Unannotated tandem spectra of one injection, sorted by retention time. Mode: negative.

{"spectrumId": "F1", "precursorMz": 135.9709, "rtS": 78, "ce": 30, "ions": [[109.942,999]]}

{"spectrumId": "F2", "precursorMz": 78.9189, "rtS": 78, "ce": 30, "ions": [[78.919,999],[40.469,68]]}

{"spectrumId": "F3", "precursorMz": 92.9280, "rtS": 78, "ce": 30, "ions": [[92.928,999],[66.010,16],[65.998,6],[65.014,20]]}

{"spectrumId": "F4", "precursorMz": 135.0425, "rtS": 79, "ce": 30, "ions": [[135.042,25],[109.942,999]]}

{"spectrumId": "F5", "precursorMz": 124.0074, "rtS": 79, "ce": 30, "ions": [[96.977,72],[94.981,999],[81.953,55],[79.957,872],[64.970,52],[59.014,62],[44.998,31]]}

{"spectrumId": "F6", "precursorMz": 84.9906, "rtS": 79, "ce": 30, "ions": [[84.991,999],[41.998,114],[40.007,106]]}

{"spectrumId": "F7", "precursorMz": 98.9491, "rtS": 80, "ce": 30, "ions": [[98.949,999],[60.993,131],[41.999,81]]}

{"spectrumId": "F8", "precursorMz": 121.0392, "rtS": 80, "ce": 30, "ions": [[93.021,56],[89.966,82],[81.953,71],[79.957,999],[61.988,125]]}

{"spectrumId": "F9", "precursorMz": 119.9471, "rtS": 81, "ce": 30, "ions": [[119.947,26],[93.021,139],[89.965,99],[79.957,999],[76.970,23],[66.010,28],[61.988,102]]}

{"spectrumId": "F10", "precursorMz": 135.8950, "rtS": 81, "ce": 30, "ions": [[109.942,999]]}

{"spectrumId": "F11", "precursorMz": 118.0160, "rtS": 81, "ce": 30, "ions": [[118.016,999],[99.926,168],[90.010,363],[76.970,415],[73.030,203],[66.010,204],[58.926,60],[44.998,97]]}

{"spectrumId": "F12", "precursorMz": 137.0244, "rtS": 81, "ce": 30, "ions": [[111.937,880],[110.946,54],[109.942,999]]}

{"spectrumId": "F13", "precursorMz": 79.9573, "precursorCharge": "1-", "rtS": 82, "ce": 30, "ions": [[79.957,999],[69.817,22],[54.440,23],[53.010,21]]}

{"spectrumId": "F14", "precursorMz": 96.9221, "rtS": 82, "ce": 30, "ions": [[96.922,999],[79.958,44],[78.967,61],[78.959,88],[77.970,57],[69.009,38],[60.993,314],[44.001,30],[41.999,80]]}

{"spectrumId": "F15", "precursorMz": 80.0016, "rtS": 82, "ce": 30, "ions": [[80.002,435],[79.957,999],[79.018,109],[78.959,27],[78.919,96]]}

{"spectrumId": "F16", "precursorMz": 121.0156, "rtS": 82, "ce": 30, "ions": [[121.016,192],[93.021,233],[89.966,78],[81.953,64],[79.957,999],[66.010,34],[61.988,99],[41.999,32],[41.015,25]]}

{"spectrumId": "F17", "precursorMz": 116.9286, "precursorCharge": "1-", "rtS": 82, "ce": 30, "ions": [[116.928,999],[100.927,15],[99.926,37],[96.925,14],[90.010,75],[76.970,19],[73.030,28],[66.010,24],[53.077,12]]}

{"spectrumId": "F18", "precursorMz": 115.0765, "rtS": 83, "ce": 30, "ions": [[115.077,999],[71.014,484]]}

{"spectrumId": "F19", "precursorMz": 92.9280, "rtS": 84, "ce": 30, "ions": [[92.928,999],[87.064,5],[66.010,48],[65.015,31],[53.901,5]]}

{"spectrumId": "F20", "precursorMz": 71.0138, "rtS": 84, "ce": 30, "ions": [[71.014,999],[61.866,52],[60.557,44],[51.404,46],[44.562,44],[41.003,67]]}

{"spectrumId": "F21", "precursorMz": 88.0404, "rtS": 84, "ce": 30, "ions": [[70.946,813],[43.019,999]]}

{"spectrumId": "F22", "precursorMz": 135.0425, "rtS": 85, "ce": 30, "ions": [[135.041,57],[109.942,999],[108.032,31],[93.021,34],[66.010,52]]}

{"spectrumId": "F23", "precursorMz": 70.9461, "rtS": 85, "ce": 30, "ions": [[71.014,320],[70.946,999]]}

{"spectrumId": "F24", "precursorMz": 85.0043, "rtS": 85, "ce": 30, "ions": [[85.004,999],[41.999,319]]}

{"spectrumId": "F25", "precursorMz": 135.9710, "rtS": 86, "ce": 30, "ions": [[135.972,25],[109.942,999],[93.020,25],[66.010,29]]}

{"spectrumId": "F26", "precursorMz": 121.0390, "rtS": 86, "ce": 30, "ions": [[93.021,227],[89.965,74],[81.953,61],[79.957,999],[66.010,36],[61.988,249]]}

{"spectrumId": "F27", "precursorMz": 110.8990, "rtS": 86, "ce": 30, "ions": [[110.899,999],[92.954,48],[84.020,56],[77.933,46],[68.026,189],[41.999,306],[41.015,107]]}

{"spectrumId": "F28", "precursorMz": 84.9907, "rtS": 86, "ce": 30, "ions": [[84.991,999],[41.999,93]]}

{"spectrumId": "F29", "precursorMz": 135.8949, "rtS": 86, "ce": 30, "ions": [[135.896,43],[109.942,999],[66.010,23]]}

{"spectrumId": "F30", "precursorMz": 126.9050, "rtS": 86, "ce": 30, "ions": [[126.905,999],[99.994,94],[95.953,104],[84.020,59],[79.958,110],[72.943,225],[69.900,55],[66.029,49],[46.031,54],[41.999,119]]}

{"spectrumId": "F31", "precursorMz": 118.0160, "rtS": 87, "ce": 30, "ions": [[118.016,999],[109.103,80],[100.926,93],[99.927,90],[90.010,256],[89.025,83],[76.970,163],[73.029,140],[66.010,222]]}

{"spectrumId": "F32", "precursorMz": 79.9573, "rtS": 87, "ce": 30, "ions": [[79.957,999],[72.363,33],[71.424,29],[62.698,33]]}

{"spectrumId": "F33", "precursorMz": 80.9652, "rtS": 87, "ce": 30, "ions": [[80.965,999],[67.983,83]]}

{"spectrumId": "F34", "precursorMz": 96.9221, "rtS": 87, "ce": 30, "ions": [[96.922,999],[78.959,144],[60.993,247],[43.968,23],[41.998,62],[41.014,25]]}

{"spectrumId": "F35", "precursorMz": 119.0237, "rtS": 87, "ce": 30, "ions": [[93.021,377],[92.025,31],[90.010,22],[89.966,110],[79.957,999],[76.970,56],[73.030,30],[66.010,106],[65.015,21],[61.988,302],[41.015,54]]}

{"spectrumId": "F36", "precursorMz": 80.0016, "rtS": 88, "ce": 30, "ions": [[80.002,613],[79.957,999],[79.018,151],[78.959,33],[78.919,93]]}

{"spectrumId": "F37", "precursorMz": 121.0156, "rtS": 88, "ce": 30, "ions": [[121.016,555],[110.924,24],[108.133,27],[100.909,25],[93.021,641],[89.965,75],[81.953,77],[79.957,999],[67.018,32],[66.010,82],[65.015,29],[61.988,274],[41.998,97],[41.015,46]]}

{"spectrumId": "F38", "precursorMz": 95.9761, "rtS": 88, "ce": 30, "ions": [[95.976,999],[79.957,223],[78.959,150],[77.970,57],[76.970,945],[60.993,318],[41.999,131],[41.014,58]]}

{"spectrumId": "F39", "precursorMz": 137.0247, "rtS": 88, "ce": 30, "ions": [[111.937,942],[110.946,58],[109.942,999],[80.965,29],[79.957,26]]}

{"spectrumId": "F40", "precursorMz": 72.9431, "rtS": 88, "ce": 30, "ions": [[72.943,999],[44.998,994]]}

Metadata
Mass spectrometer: Thermo Orbitrap Exploris 120
Sample: run type: pooled QC; chromatography: HILIC; ACQUITY UPLC BEH Amide (150 x 2.1 mm, 1.7 μm); material: Tumor cells
Project: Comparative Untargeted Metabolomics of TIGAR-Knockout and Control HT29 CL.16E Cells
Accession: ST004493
